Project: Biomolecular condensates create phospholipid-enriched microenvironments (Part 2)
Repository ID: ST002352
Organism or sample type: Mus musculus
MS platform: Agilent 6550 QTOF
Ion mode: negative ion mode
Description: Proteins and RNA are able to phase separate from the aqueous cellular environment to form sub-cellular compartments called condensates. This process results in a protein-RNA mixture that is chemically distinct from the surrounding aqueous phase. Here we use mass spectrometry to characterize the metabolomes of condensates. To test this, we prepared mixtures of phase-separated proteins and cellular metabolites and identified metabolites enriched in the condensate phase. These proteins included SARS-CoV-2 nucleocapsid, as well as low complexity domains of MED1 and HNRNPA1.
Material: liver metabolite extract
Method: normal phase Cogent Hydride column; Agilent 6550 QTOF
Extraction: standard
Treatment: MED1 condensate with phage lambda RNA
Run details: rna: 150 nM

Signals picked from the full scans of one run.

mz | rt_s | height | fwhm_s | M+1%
1026.935 | 11 | 3.6e3 | 7 | -
1026.960 | 15 | 2.1e3 | 7 | -
1138.919 | 21 | 2.8e3 | 15 | -
994.936 | 26 | 3.1e3 | 11 | -
888.937 | 27 | 3.2e3 | 4 | -
838.939 | 27 | 3.1e3 | 10 | -
1265.979 | 29 | 2.1e3 | 12 | -
983.991 | 29 | 1.7e3 | 8 | -
1088.921 | 30 | 2.8e3 | 10 | -
788.943 | 31 | 2.3e3 | 7 | -
281.030 | 36 | 4.6e4 | 7 | -
288.006 | 36 | 4.5e4 | 11 | -
190.015 | 36 | 4.3e4 | 8 | -
160.025 | 36 | 4.1e4 | 10 | -
102.020 | 36 | 3.9e4 | 13 | -
121.030 | 36 | 3.8e4 | 15 | -
282.040 | 36 | 3.8e4 | 12 | -
389.077 | 36 | 3.8e4 | 11 | -
266.030 | 36 | 3.8e4 | 11 | -
356.009 | 36 | 3.5e4 | 14 | -
271.051 | 36 | 3.2e4 | 7 | -
139.003 | 36 | 3.0e4 | 14 | -
374.009 | 36 | 2.9e4 | 14 | -
324.032 | 37 | 4.2e4 | 14 | -
218.491 | 37 | 3.9e4 | 12 | -
347.067 | 37 | 3.4e4 | 11 | -
353.001 | 37 | 3.2e4 | 13 | -
132.031 | 37 | 2.8e4 | 12 | -
698.009 | 37 | 2.4e4 | 14 | -
682.027 | 37 | 2.3e4 | 10 | -
537.636 | 38 | 3.5e4 | 12 | -
331.037 | 38 | 3.5e4 | 5 | -
454.003 | 38 | 3.4e4 | 12 | -
352.004 | 38 | 3.2e4 | 13 | -
286.998 | 38 | 3.0e4 | 15 | -
280.985 | 38 | 2.6e4 | 11 | -
258.477 | 38 | 2.3e4 | 10 | -
190.998 | 38 | 2.3e4 | 14 | -
160.937 | 38 | 2.2e4 | 14 | -
285.003 | 39 | 3.0e4 | 15 | -
433.011 | 39 | 2.8e4 | 12 | -
204.991 | 39 | 2.7e4 | 12 | -
257.036 | 39 | 2.5e4 | 15 | -
330.002 | 39 | 2.4e4 | 14 | -
185.155 | 40 | 4.0e4 | 13 | -
174.041 | 40 | 3.2e4 | 14 | -
142.995 | 40 | 2.9e4 | 15 | -
206.998 | 40 | 2.0e4 | 6 | -
387.008 | 40 | 1.9e4 | 9 | -
180.990 | 41 | 4.5e4 | 20 | -
159.066 | 41 | 4.5e4 | 14 | -
294.983 | 41 | 4.5e4 | 20 | -
326.991 | 41 | 4.4e4 | 20 | -
199.171 | 41 | 3.8e4 | 12 | -
270.990 | 41 | 3.6e4 | 16 | -
176.999 | 41 | 3.5e4 | 18 | -
369.005 | 41 | 3.0e4 | 12 | -
449.000 | 41 | 2.9e4 | 12 | -
423.008 | 41 | 2.6e4 | 12 | -
302.008 | 41 | 2.4e4 | 10 | -
491.007 | 41 | 2.2e4 | 10 | -
469.007 | 41 | 2.1e4 | 9 | -
225.002 | 41 | 2.1e4 | 14 | -
281.997 | 41 | 2.1e4 | 9 | -
135.971 | 41 | 2.1e4 | 9 | -
437.009 | 41 | 2.0e4 | 8 | -
323.005 | 41 | 2.0e4 | 8 | -
272.883 | 41 | 1.7e4 | 8 | -
601.020 | 41 | 1.7e4 | 8 | -
479.014 | 41 | 1.7e4 | 6 | -
269.249 | 42 | 4.4e4 | 13 | -
227.202 | 42 | 4.3e4 | 13 | -
242.988 | 42 | 4.1e4 | 16 | -
213.186 | 42 | 3.8e4 | 12 | -
259.002 | 42 | 3.8e4 | 16 | -
92.996 | 42 | 3.4e4 | 15 | -
311.295 | 42 | 3.3e4 | 11 | -
196.905 | 42 | 2.9e4 | 11 | -
335.002 | 42 | 2.6e4 | 14 | -
493.499 | 42 | 2.4e4 | 9 | -
417.010 | 42 | 2.4e4 | 11 | -
437.436 | 42 | 2.4e4 | 9 | -
129.056 | 42 | 2.3e4 | 10 | -
385.004 | 42 | 2.3e4 | 10 | -
188.000 | 42 | 2.3e4 | 15 | -
371.001 | 42 | 2.3e4 | 7 | -
549.560 | 42 | 2.2e4 | 9 | -
202.998 | 42 | 2.2e4 | 11 | -
535.544 | 42 | 2.1e4 | 10 | -
419.011 | 42 | 2.0e4 | 9 | -
481.014 | 42 | 1.9e4 | 10 | -
493.014 | 42 | 1.8e4 | 8 | -
591.607 | 42 | 1.7e4 | 6 | -
87.009 | 42 | 1.7e4 | 4 | -
416.018 | 42 | 1.6e4 | 8 | -
394.014 | 42 | 1.6e4 | 8 | -
143.108 | 43 | 4.5e4 | 14 | -
230.989 | 43 | 4.2e4 | 16 | -
309.000 | 43 | 4.2e4 | 21 | -
359.000 | 43 | 4.1e4 | 16 | -
